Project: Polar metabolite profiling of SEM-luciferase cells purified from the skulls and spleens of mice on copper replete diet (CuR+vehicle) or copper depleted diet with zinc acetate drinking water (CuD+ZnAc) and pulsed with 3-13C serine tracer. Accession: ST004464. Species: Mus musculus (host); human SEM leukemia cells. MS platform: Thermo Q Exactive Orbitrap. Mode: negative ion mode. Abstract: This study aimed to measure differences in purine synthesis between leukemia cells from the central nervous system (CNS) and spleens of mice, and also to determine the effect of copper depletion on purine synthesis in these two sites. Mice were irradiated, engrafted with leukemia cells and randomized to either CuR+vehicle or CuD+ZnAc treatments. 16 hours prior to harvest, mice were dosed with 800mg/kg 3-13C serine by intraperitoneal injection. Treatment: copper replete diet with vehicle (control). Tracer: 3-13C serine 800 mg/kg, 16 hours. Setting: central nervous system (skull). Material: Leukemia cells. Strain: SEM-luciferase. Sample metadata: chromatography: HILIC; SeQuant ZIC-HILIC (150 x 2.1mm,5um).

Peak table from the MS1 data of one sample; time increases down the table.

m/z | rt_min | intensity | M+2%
154.004 | 4.76 | 1.7e6 | -
372.959 | 4.76 | 1.5e6 | -
338.959 | 4.76 | 1.5e6 | -
261.062 | 4.76 | 1.5e6 | -
174.015 | 4.76 | 1.1e6 | -
83.025 | 4.76 | 8.4e5 | -
178.988 | 4.78 | 1.0e6 | -
230.995 | 4.78 | 9.5e5 | -
245.039 | 4.80 | 2.6e6 | -
292.965 | 4.80 | 2.3e6 | -
157.124 | 4.80 | 1.1e6 | -
396.998 | 4.80 | 8.9e5 | -
215.005 | 4.80 | 7.5e5 | -
258.092 | 4.82 | 2.5e6 | -
187.042 | 4.82 | 1.8e6 | -
138.981 | 4.82 | 1.2e6 | -
395.180 | 4.84 | 1.8e6 | -
179.996 | 4.84 | 1.4e6 | -
160.062 | 4.84 | 7.8e5 | -
85.004 | 4.84 | 6.9e5 | -
428.933 | 4.86 | 3.1e6 | -
90.028 | 4.86 | 1.4e6 | -
828.899 | 4.86 | 9.2e5 | -
170.010 | 4.86 | 7.8e5 | -
218.104 | 4.87 | 1.6e6 | -
394.761 | 4.87 | 1.4e6 | -
410.961 | 4.87 | 1.3e6 | -
380.988 | 4.87 | 1.2e6 | -
205.160 | 4.87 | 9.9e5 | -
185.987 | 4.87 | 7.1e5 | -
154.015 | 4.87 | 5.9e5 | -
199.023 | 4.89 | 8.0e5 | -
432.922 | 4.93 | 9.3e5 | -
135.030 | 4.95 | 4.1e6 | -
173.010 | 4.95 | 1.5e6 | -
394.756 | 4.97 | 2.0e6 | -
394.917 | 4.97 | 1.2e6 | -
226.010 | 4.97 | 1.1e6 | -
294.994 | 4.97 | 8.5e5 | -
584.979 | 4.97 | 8.2e5 | -
108.994 | 4.97 | 5.8e5 | -
84.332 | 4.97 | 3.9e5 | -
154.058 | 4.99 | 2.0e6 | -
326.189 | 4.99 | 1.4e6 | -
618.958 | 4.99 | 1.4e6 | -
154.004 | 4.99 | 1.2e6 | -
277.010 | 4.99 | 9.9e5 | -
119.035 | 4.99 | 7.1e5 | -
382.949 | 4.99 | 6.8e5 | -
212.076 | 4.99 | 6.7e5 | -
791.019 | 5.01 | 1.5e6 | -
161.036 | 5.01 | 8.4e5 | -
135.945 | 5.01 | 7.0e5 | -
707.146 | 5.03 | 1.7e6 | -
257.867 | 5.03 | 1.3e6 | -
145.015 | 5.03 | 7.4e5 | -
147.020 | 5.03 | 7.2e5 | -
259.964 | 5.03 | 5.5e5 | -
75.009 | 5.03 | 4.5e5 | -
316.041 | 5.05 | 7.1e5 | -
214.995 | 5.05 | 6.0e5 | -
427.941 | 5.07 | 3.8e6 | -
187.042 | 5.07 | 3.3e6 | -
99.009 | 5.07 | 1.1e6 | -
168.046 | 5.07 | 9.9e5 | -
214.010 | 5.07 | 7.9e5 | -
176.984 | 5.07 | 6.6e5 | -
89.026 | 5.07 | 5.8e5 | -
418.944 | 5.08 | 1.0e6 | -
219.983 | 5.08 | 7.2e5 | -
261.989 | 5.08 | 7.0e5 | -
394.761 | 5.10 | 1.2e6 | -
217.021 | 5.10 | 7.5e5 | -
791.002 | 5.12 | 1.3e6 | -
127.004 | 5.12 | 6.2e5 | -
129.039 | 5.12 | 5.8e5 | -
363.998 | 5.14 | 2.9e6 | -
394.909 | 5.14 | 1.2e6 | -
85.004 | 5.14 | 8.1e5 | -
159.030 | 5.16 | 2.4e6 | -
88.107 | 5.16 | 7.8e5 | -
94.996 | 5.16 | 7.8e5 | -
151.994 | 5.16 | 6.9e5 | -
167.989 | 5.16 | 6.4e5 | -
76.748 | 5.16 | 4.2e5 | -
594.980 | 5.18 | 2.1e6 | -
156.996 | 5.18 | 7.9e5 | -
146.046 | 5.18 | 6.3e5 | -
187.042 | 5.20 | 4.1e6 | -
277.991 | 5.20 | 1.5e6 | -
343.968 | 5.20 | 1.3e6 | -
395.996 | 5.20 | 1.2e6 | -
395.943 | 5.20 | 1.2e6 | -
233.977 | 5.20 | 1.1e6 | -
213.982 | 5.20 | 8.7e5 | -
212.018 | 5.20 | 8.5e5 | -
88.108 | 5.20 | 4.8e5 | -
174.984 | 5.22 | 9.1e5 | -
722.164 | 5.22 | 7.8e5 | -
286.920 | 5.22 | 7.6e5 | -
267.073 | 5.24 | 6.0e5 | -
141.020 | 5.28 | 3.2e6 | -
99.009 | 5.28 | 2.4e6 | -
154.994 | 5.28 | 9.1e5 | -
154.982 | 5.28 | 7.0e5 | -
214.995 | 5.28 | 6.2e5 | -
377.055 | 5.29 | 1.3e6 | -
394.917 | 5.29 | 1.0e6 | -
119.035 | 5.29 | 7.3e5 | -
261.990 | 5.29 | 5.8e5 | -
98.993 | 5.29 | 5.2e5 | -
790.971 | 5.31 | 1.1e6 | -
192.979 | 5.33 | 4.2e5 | -
283.988 | 5.35 | 8.9e5 | -
144.031 | 5.37 | 4.9e5 | -
828.899 | 5.39 | 7.2e5 | -
223.083 | 5.41 | 3.0e6 | -
90.028 | 5.41 | 2.0e6 | -
161.036 | 5.41 | 5.7e5 | -
152.985 | 5.43 | 7.4e5 | -
595.995 | 5.43 | 7.4e5 | -
85.030 | 5.45 | 3.9e6 | -
117.020 | 5.45 | 8.4e5 | -
319.004 | 5.45 | 8.3e5 | -
373.023 | 5.45 | 8.2e5 | -
406.994 | 5.45 | 7.3e5 | -
83.014 | 5.47 | 1.8e6 | -
262.989 | 5.47 | 8.4e5 | -
246.986 | 5.47 | 6.1e5 | -
178.988 | 5.47 | 5.3e5 | -
71.014 | 5.49 | 1.6e6 | -
395.996 | 5.49 | 1.2e6 | -
142.015 | 5.49 | 9.1e5 | -
761.972 | 5.49 | 8.3e5 | -
260.970 | 5.49 | 8.1e5 | -
340.205 | 5.49 | 4.9e5 | -
708.148 | 5.49 | 4.7e5 | -
73.030 | 5.49 | 4.6e5 | -
102.020 | 5.51 | 2.9e6 | -
263.041 | 5.51 | 2.4e6 | -
130.023 | 5.51 | 1.9e6 | -
288.042 | 5.51 | 1.3e6 | -
216.016 | 5.51 | 1.3e6 | -
146.083 | 5.51 | 1.3e6 | -
257.869 | 5.51 | 6.9e5 | -
100.012 | 5.51 | 5.3e5 | -
281.052 | 5.52 | 2.0e6 | -
174.013 | 5.52 | 1.6e6 | -
588.992 | 5.52 | 8.3e5 | -
91.717 | 5.52 | 7.3e5 | -
815.925 | 5.52 | 6.9e5 | -
625.952 | 5.52 | 6.5e5 | -
232.986 | 5.52 | 6.1e5 | -
118.015 | 5.52 | 4.0e5 | -
395.009 | 5.54 | 1.7e6 | -
425.005 | 5.54 | 6.6e5 | -
269.213 | 5.54 | 4.3e5 | -
84.332 | 5.54 | 3.6e5 | -
759.975 | 5.56 | 3.8e6 | -
347.027 | 5.56 | 2.0e6 | -
395.178 | 5.56 | 1.8e6 | -
163.062 | 5.56 | 1.7e6 | -
555.023 | 5.56 | 1.5e6 | -
234.034 | 5.56 | 1.5e6 | -
192.024 | 5.56 | 1.2e6 | -
258.092 | 5.56 | 6.9e5 | -
290.041 | 5.56 | 6.3e5 | -
232.994 | 5.56 | 4.6e5 | -
200.014 | 5.56 | 4.5e5 | -
284.268 | 5.56 | 4.2e5 | -
176.029 | 5.56 | 4.0e5 | -
226.997 | 5.58 | 1.7e6 | -
834.906 | 5.58 | 6.0e5 | -
593.984 | 5.58 | 5.7e5 | -
273.006 | 5.58 | 5.5e5 | -
91.029 | 5.58 | 5.0e5 | -
113.025 | 5.58 | 4.0e5 | -
208.986 | 5.60 | 1.0e6 | -
537.010 | 5.60 | 8.7e5 | -
228.951 | 5.60 | 8.0e5 | -
618.957 | 5.60 | 6.3e5 | -
722.164 | 5.60 | 5.9e5 | -
112.012 | 5.60 | 5.7e5 | -
137.025 | 5.60 | 3.8e5 | -
409.044 | 5.62 | 3.0e6 | -
415.010 | 5.62 | 1.9e6 | -
128.072 | 5.62 | 1.3e6 | -
394.761 | 5.62 | 1.2e6 | -
608.976 | 5.62 | 1.1e6 | -
396.998 | 5.62 | 7.7e5 | -
84.332 | 5.62 | 3.1e5 | -
139.023 | 5.64 | 4.7e5 | -
517.213 | 5.66 | 5.9e5 | -
154.981 | 5.66 | 4.0e5 | -
261.990 | 5.66 | 3.3e5 | -
307.049 | 5.68 | 8.1e5 | -
112.004 | 5.68 | 4.8e5 | -
245.016 | 5.68 | 4.6e5 | -
693.129 | 5.68 | 3.8e5 | -
114.056 | 5.72 | 4.4e6 | -
